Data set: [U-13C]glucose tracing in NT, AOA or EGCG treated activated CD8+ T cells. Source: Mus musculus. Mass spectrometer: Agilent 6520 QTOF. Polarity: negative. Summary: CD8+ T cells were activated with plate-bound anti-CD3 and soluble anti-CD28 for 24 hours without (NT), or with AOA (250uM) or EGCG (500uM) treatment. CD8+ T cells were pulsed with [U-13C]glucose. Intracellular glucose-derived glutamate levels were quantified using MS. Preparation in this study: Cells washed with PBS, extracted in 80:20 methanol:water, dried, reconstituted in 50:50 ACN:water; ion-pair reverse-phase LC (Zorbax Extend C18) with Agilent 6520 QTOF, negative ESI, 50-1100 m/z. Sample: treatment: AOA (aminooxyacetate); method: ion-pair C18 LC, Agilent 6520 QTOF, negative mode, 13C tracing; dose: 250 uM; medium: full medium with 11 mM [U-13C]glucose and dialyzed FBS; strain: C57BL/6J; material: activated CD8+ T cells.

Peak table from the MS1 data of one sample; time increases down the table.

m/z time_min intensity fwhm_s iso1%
505.921 6.65 1.2e3 4 -
696.763 6.66 3.1e3 6 -
305.997 6.66 1.8e3 2 -
186.038 6.66 3.8e3 2 -
203.067 6.66 2.0e3 2 -
318.875 6.66 1.4e3 8 -
259.091 6.66 1.4e3 2 -
407.945 6.66 1.3e3 3 -
477.924 6.66 1.2e3 3 -
394.846 6.66 1.1e3 2 -
283.053 6.66 1.8e3 6 -
816.721 6.66 1.7e3 6 -
232.944 6.67 2.9e3 5 -
478.827 6.67 2.5e3 4 -
134.866 6.67 1.7e3 15 -
718.745 6.67 1.6e3 4 -
274.888 6.67 1.4e3 4 -
154.928 6.68 4.0e3 5 -
254.926 6.68 2.2e3 4 -
221.052 6.68 2.0e3 3 -
284.915 6.68 3.7e3 5 -
352.899 6.68 1.3e3 4 -
598.786 6.68 2.2e3 4 -
176.002 6.68 2.0e3 2 -
347.929 6.68 1.7e3 2 -
358.868 6.68 1.2e3 4 -
957.969 6.69 2.9e3 8 -
205.991 6.69 1.7e3 2 -
102.956 6.69 1.2e3 5 -
227.971 6.69 3.4e3 2 -
467.887 6.69 1.3e3 2 -
306.898 6.69 1.2e3 4 -
156.925 6.70 1.7e3 5 -
956.976 6.70 1.7e3 8 -
296.895 6.70 1.3e3 3 -
226.981 6.70 1.4e3 7 -
296.892 6.71 1.2e3 3 -
174.947 6.71 1.2e3 3 -
132.945 6.71 1.6e3 6 -
98.973 6.72 1.5e3 7 -
982.991 6.72 1.1e3 3 -
132.867 6.73 1.7e3 8 -
189.989 6.73 1.2e3 2 -
195.031 6.74 4.0e3 13 -
200.017 6.74 3.3e3 5 -
254.999 6.74 3.0e3 5 -
194.029 6.74 2.3e3 15 -
276.100 6.74 1.1e3 4 -
267.071 6.74 2.1e3 5 -
373.953 6.74 1.9e3 5 -
372.952 6.74 1.3e3 5 -
491.906 6.75 2.6e3 5 -
393.930 6.75 2.3e3 6 -
349.966 6.75 2.1e3 5 -
513.887 6.75 1.5e3 6 -
90.046 6.75 2.3e3 3 -
431.001 6.75 1.4e3 4 -
292.067 6.76 4.1e3 3 -
89.043 6.76 2.7e3 3 -
233.016 6.76 2.5e3 4 -
410.017 6.76 2.2e3 2 -
331.015 6.76 1.4e3 3 -
411.021 6.76 1.2e3 4 -
409.015 6.76 3.3e3 4 -
428.992 6.76 2.7e3 4 40
444.075 6.76 2.3e3 3 -
311.037 6.76 1.8e3 3 -
442.071 6.76 1.8e3 2 -
443.074 6.76 1.3e3 3 -
548.954 6.76 1.1e3 3 -
114.017 6.77 3.2e3 3 -
442.068 6.77 2.2e3 3 -
445.077 6.77 1.9e3 2 -
71.014 6.77 1.2e3 3 -
446.081 6.77 1.2e3 3 -
309.035 6.77 2.5e3 3 -
117.012 6.77 2.3e3 3 -
101.071 6.77 1.8e3 3 -
327.019 6.77 1.3e3 6 -
305.037 6.78 1.3e3 3 -
189.050 6.78 1.3e3 4 -
371.037 6.78 1.4e3 2 -
314.118 6.79 3.0e3 2 19
313.994 6.79 2.9e3 6 -
275.088 6.79 2.1e3 2 -
196.035 6.79 1.8e3 21 -
335.979 6.79 1.4e3 5 -
273.971 6.79 2.2e3 6 30
221.997 6.80 1.2e3 3 -
226.982 6.81 1.1e3 1 -
132.867 6.81 1.3e3 5 -
152.001 6.82 2.3e3 3 -
291.958 6.82 1.6e3 3 -
232.944 6.82 1.8e3 3 -
226.980 6.82 1.3e3 2 -
198.917 6.83 3.5e3 6 -
154.927 6.83 2.4e3 5 -
284.916 6.83 2.0e3 4 -
269.978 6.84 2.1e3 7 -
956.973 6.84 1.6e3 6 -
389.936 6.84 1.3e3 6 -
982.992 6.84 1.2e3 6 -
132.944 6.84 1.4e3 4 -
174.948 6.84 1.2e3 3 -
116.928 6.84 1.2e3 7 -
113.989 6.85 4.4e3 7 -
426.034 6.86 2.8e3 2 25
271.992 6.86 2.5e3 4 -
210.028 6.86 1.2e3 3 -
333.008 6.86 1.1e3 1 -
283.110 6.87 2.1e3 3 -
192.058 6.87 1.8e3 1 -
205.018 6.87 1.6e3 2 -
328.058 6.87 1.6e3 2 -
310.087 6.87 1.6e3 2 35
293.974 6.87 1.5e3 4 -
203.020 6.87 4.1e3 2 -
300.088 6.87 1.4e3 2 -
233.077 6.88 3.1e3 2 16
351.105 6.88 2.2e3 2 -
272.088 6.88 2.0e3 2 -
553.028 6.88 1.8e3 2 -
601.123 6.88 1.7e3 2 -
242.079 6.88 1.2e3 2 -
171.005 6.88 4.5e3 3 -
181.038 6.88 3.0e3 2 -
351.101 6.88 2.6e3 2 21
342.067 6.88 1.5e3 2 -
148.065 6.88 1.3e3 2 -
173.010 6.88 1.2e3 4 -
248.054 6.89 3.6e3 2 -
261.072 6.89 3.5e3 2 19
109.040 6.89 2.5e3 2 -
124.007 6.89 1.3e3 8 -
101.072 6.89 1.2e3 1 -
544.175 6.90 2.3e3 4 -
477.009 6.90 2.1e3 1 -
574.189 6.90 1.8e3 1 -
295.048 6.90 1.5e3 1 -
485.201 6.90 1.3e3 1 -
665.223 6.90 1.5e3 1 -
1017.332 6.90 1.8e3 1 58
767.206 6.91 1.2e3 7 -
427.149 6.93 1.4e3 3 -
479.188 6.94 2.2e3 5 -
172.003 6.95 1.3e3 2 -
409.104 6.97 3.8e3 8 -
247.056 6.99 1.6e3 6 -
411.106 6.99 2.0e3 8 -
513.147 7.00 2.5e3 8 27
1017.333 7.00 3.1e3 3 46
306.079 7.01 2.0e3 7 -
132.046 7.02 4.1e3 2 -
114.019 7.02 3.7e3 2 -
199.033 7.02 3.4e3 3 -
285.081 7.02 2.9e3 2 -
651.207 7.02 1.7e3 2 -
172.001 7.02 1.7e3 11 -
545.169 7.02 1.2e3 2 -
358.051 7.03 1.4e3 2 -
511.085 7.03 1.2e3 2 -
251.004 7.03 2.7e3 3 -
877.210 7.03 1.6e3 1 35
579.205 7.03 4.3e3 2 24
477.009 7.03 1.2e3 1 -
582.245 7.04 2.4e3 2 38
367.060 7.04 2.4e3 3 18
754.275 7.04 1.5e3 2 -
614.151 7.04 2.5e3 1 -
341.108 7.04 1.2e3 4 -
347.076 7.05 1.5e3 2 -
605.194 7.05 1.7e3 2 -
346.087 7.05 1.4e3 2 -
602.182 7.06 3.5e3 2 -
373.096 7.06 4.2e3 3 -
819.312 7.06 2.7e3 2 29
868.279 7.06 1.9e3 2 31
559.201 7.06 1.9e3 2 -
611.172 7.06 1.4e3 2 -
822.321 7.06 1.3e3 1 32
871.279 7.07 3.0e3 2 -
816.304 7.07 2.0e3 2 34
431.116 7.07 1.5e3 3 -
297.078 7.07 2.6e3 3 -
682.169 7.07 1.1e3 2 -
425.070 7.07 1.6e3 3 -
452.048 7.07 1.3e3 4 -
734.139 7.07 1.2e3 1 -
312.143 7.08 1.2e3 3 -
360.062 7.08 1.1e3 2 -
422.058 7.08 3.1e3 3 -
410.115 7.08 2.4e3 3 22
358.143 7.08 1.8e3 3 -
734.130 7.08 1.1e3 3 -
474.028 7.09 1.8e3 4 -
348.118 7.09 4.1e3 3 20
180.972 7.09 1.2e3 2 -
323.033 7.10 2.0e3 3 -
226.985 7.10 1.3e3 3 -
176.936 7.11 2.9e3 8 -
